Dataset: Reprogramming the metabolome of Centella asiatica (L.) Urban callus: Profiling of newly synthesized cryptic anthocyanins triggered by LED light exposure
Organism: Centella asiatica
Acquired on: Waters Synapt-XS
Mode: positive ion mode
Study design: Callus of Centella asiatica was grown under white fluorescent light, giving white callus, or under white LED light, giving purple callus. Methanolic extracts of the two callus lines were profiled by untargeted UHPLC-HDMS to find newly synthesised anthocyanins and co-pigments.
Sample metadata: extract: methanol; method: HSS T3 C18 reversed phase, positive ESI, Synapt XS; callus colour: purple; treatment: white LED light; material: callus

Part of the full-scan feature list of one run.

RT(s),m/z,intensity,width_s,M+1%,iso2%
251,642.176,2.7e2,1,-,-
251,616.222,2.5e2,3,-,-
251,631.218,2.2e2,2,-,-
252,461.164,5.9e2,3,-,-
252,607.286,5.6e2,12,-,-
252,334.625,3.1e2,2,-,-
252,618.216,2.2e2,3,-,-
252,250.086,4.9e2,3,-,-
252,600.744,2.1e2,7,-,-
252,609.228,2.8e2,3,-,-
252,607.272,5.2e2,1,53,-
252,356.188,4.3e2,5,-,-
252,295.125,2.5e2,7,-,-
252,610.233,2.3e2,4,-,-
252,589.250,2.3e2,3,-,-
252,461.664,2.1e2,4,-,-
252,937.312,2.0e2,3,-,-
253,601.233,2.6e2,6,-,-
253,246.121,2.6e2,4,-,-
253,267.107,2.6e2,5,-,-
253,334.620,2.5e2,4,-,-
254,627.211,5.5e2,8,-,-
254,358.138,2.3e2,6,-,-
254,937.281,2.3e2,3,-,-
254,617.213,4.6e2,7,-,-
254,266.111,4.4e2,6,-,-
254,561.214,3.4e2,2,49,-
254,208.071,2.6e2,3,-,-
254,521.255,2.2e2,2,-,-
254,561.226,2.9e2,7,-,-
254,158.976,2.2e2,2,-,-
254,171.162,2.0e2,2,-,-
254,461.168,4.0e2,1,-,-
254,290.114,2.3e2,3,-,-
255,609.237,2.8e2,5,-,-
255,145.062,2.7e2,9,-,-
255,908.340,2.6e2,3,45,16
255,631.221,2.2e2,4,60,-
255,633.168,3.8e2,7,-,-
255,334.092,2.8e2,14,-,-
255,319.123,2.0e2,5,-,-
255,498.168,3.3e2,3,-,-
256,250.087,5.6e2,8,24,-
256,543.213,3.9e2,2,-,-
256,280.124,2.9e2,3,-,-
256,476.232,2.7e2,5,-,-
256,617.712,2.4e2,3,-,-
256,443.188,2.2e2,4,-,-
256,613.240,5.8e2,9,-,-
256,642.171,5.2e2,34,-,-
256,434.265,4.9e2,4,-,-
256,461.158,4.7e2,2,25,-
256,634.173,2.4e2,1,-,-
256,616.720,2.2e2,6,-,-
256,608.730,6.2e2,14,-,-
256,907.335,5.7e2,10,-,-
256,657.205,2.4e2,2,-,-
257,443.178,3.2e2,12,-,-
257,208.075,2.6e2,1,-,-
257,589.257,2.5e2,5,-,-
257,295.130,2.4e2,2,-,-
257,600.236,2.2e2,7,-,-
257,521.245,3.7e2,7,-,-
257,266.109,3.5e2,3,-,-
258,384.185,2.7e2,9,-,-
259,480.149,4.0e2,3,24,-
259,543.233,4.4e2,3,-,-
259,187.559,2.4e2,4,-,-
259,469.149,2.1e2,4,-,-
259,927.276,3.2e2,2,-,-
259,357.115,4.3e2,5,-,-
259,613.249,3.5e2,1,-,-
260,358.137,2.4e2,5,-,-
260,319.109,2.2e2,2,-,-
260,907.315,4.6e2,2,-,-
260,314.104,3.9e2,9,-,-
260,642.161,3.6e2,6,-,-
260,389.075,2.4e2,3,-,-
260,543.208,6.7e2,2,-,-
260,589.242,3.1e2,1,-,-
260,127.049,2.2e2,4,-,-
260,525.197,2.6e2,6,-,-
260,158.977,2.1e2,5,-,-
260,937.288,2.8e2,2,-,-
261,203.158,3.0e2,6,-,-
261,908.354,2.0e2,2,-,-
261,335.091,2.8e2,3,-,-
261,499.167,2.4e2,3,-,-
261,927.271,3.0e2,1,-,-
261,609.240,2.7e2,3,-,-
261,389.079,2.3e2,1,-,-
262,633.168,3.7e2,5,42,-
262,521.257,3.3e2,1,33,-
262,642.184,3.2e2,2,-,-
263,197.110,4.2e2,5,-,-
263,280.122,2.6e2,7,-,-
263,616.202,2.1e2,4,-,-
263,384.177,2.1e2,2,-,-
263,907.325,4.5e2,2,-,-
263,266.114,3.3e2,3,-,-
263,627.224,2.9e2,2,-,-
263,509.245,5.4e2,4,-,-
263,927.307,3.6e2,3,-,-
263,589.252,3.2e2,2,-,-
263,755.291,2.3e2,5,59,-
263,908.315,2.1e2,2,-,-
263,608.283,2.1e2,4,-,-
263,216.126,2.3e2,3,-,-
263,339.107,2.1e2,2,-,-
264,601.232,2.2e2,5,-,-
264,936.271,4.3e2,6,-,-
264,600.242,2.2e2,4,-,-
264,280.120,2.6e2,5,-,-
264,396.150,2.4e2,1,-,-
264,613.221,3.5e2,2,35,-
264,266.111,3.2e2,2,-,-
264,396.160,2.9e2,4,-,-
264,607.276,2.4e2,2,-,-
264,618.215,2.1e2,5,52,-
265,462.143,2.3e2,5,-,-
265,469.157,2.2e2,3,-,-
265,361.192,4.9e2,4,-,-
265,589.259,3.3e2,2,-,-
265,461.670,3.0e2,4,-,-
265,610.233,2.1e2,4,-,-
265,633.176,3.2e2,3,-,-
265,522.241,3.7e2,2,-,-
265,195.085,2.1e2,1,-,-
266,470.150,3.6e2,2,44,-
266,443.186,3.3e2,6,-,-
266,609.239,3.2e2,5,-,-
266,208.074,2.9e2,11,-,-
266,358.135,2.2e2,2,-,-
266,266.108,2.5e2,2,-,-
266,600.233,2.2e2,5,-,-
266,609.228,2.7e2,12,-,-
266,936.290,6.4e2,8,-,-
266,195.083,2.4e2,3,-,-
267,380.227,3.2e2,4,-,-
267,616.198,2.5e2,2,68,-
267,316.117,3.0e2,2,-,-
267,453.677,2.1e2,7,-,-
267,755.283,2.0e2,2,-,-
267,936.314,6.9e2,2,-,-
267,334.093,4.1e2,6,-,-
267,316.103,3.0e2,3,-,-
267,233.078,2.5e2,2,-,-
267,224.148,2.6e2,7,-,-
267,937.334,2.2e2,2,-,-
268,928.316,3.8e2,3,-,-
268,453.166,2.0e2,1,-,-
268,335.087,3.1e2,7,-,-
268,643.175,2.5e2,3,36,23
268,560.230,5.2e2,1,-,-
268,929.304,2.5e2,9,-,-
269,443.179,5.2e2,3,-,-
269,453.177,3.5e2,12,-,-
269,316.111,2.6e2,3,-,-
269,482.149,2.2e2,3,-,-
269,375.124,3.3e2,2,-,-
269,229.130,3.2e2,2,-,-
269,527.205,2.6e2,3,17,-
269,937.260,2.4e2,2,-,-
269,617.710,2.3e2,3,109,-
269,251.091,2.1e2,2,-,-
269,384.185,3.4e2,6,-,-
270,412.214,2.8e2,4,-,-
270,458.177,2.2e2,10,-,-
270,189.058,5.4e2,10,-,-
270,600.226,2.8e2,1,-,-
270,295.126,2.5e2,12,-,-
270,340.107,5.6e2,13,-,-
270,375.129,5.2e2,13,-,-
270,908.346,3.8e2,4,-,-
270,469.150,3.0e2,10,-,-
270,304.176,2.7e2,8,-,-
270,908.372,2.7e2,3,-,-
270,908.309,2.1e2,2,-,-
270,475.199,2.1e2,5,-,-
271,268.155,4.2e2,4,-,-
271,235.083,3.2e2,8,-,-
271,475.211,2.6e2,4,-,-
271,293.085,2.3e2,2,-,-
271,609.254,2.3e2,2,-,-
271,463.142,6.1e2,8,-,-
271,937.299,5.5e2,9,-,-
271,609.227,3.8e2,5,-,-
271,145.062,3.1e2,8,-,-
271,507.180,5.2e2,9,-,-
271,928.297,4.1e2,7,-,-
271,214.063,4.0e2,7,-,-
271,515.174,2.3e2,5,-,-
271,393.119,2.1e2,6,-,-
271,253.094,2.6e2,7,-,-
271,233.076,5.6e2,13,-,-
271,359.129,2.7e2,2,-,-
272,435.154,5.5e2,13,-,-
272,489.168,5.0e2,8,-,-
272,291.111,2.6e2,1,-,-
272,259.105,6.0e2,6,-,-
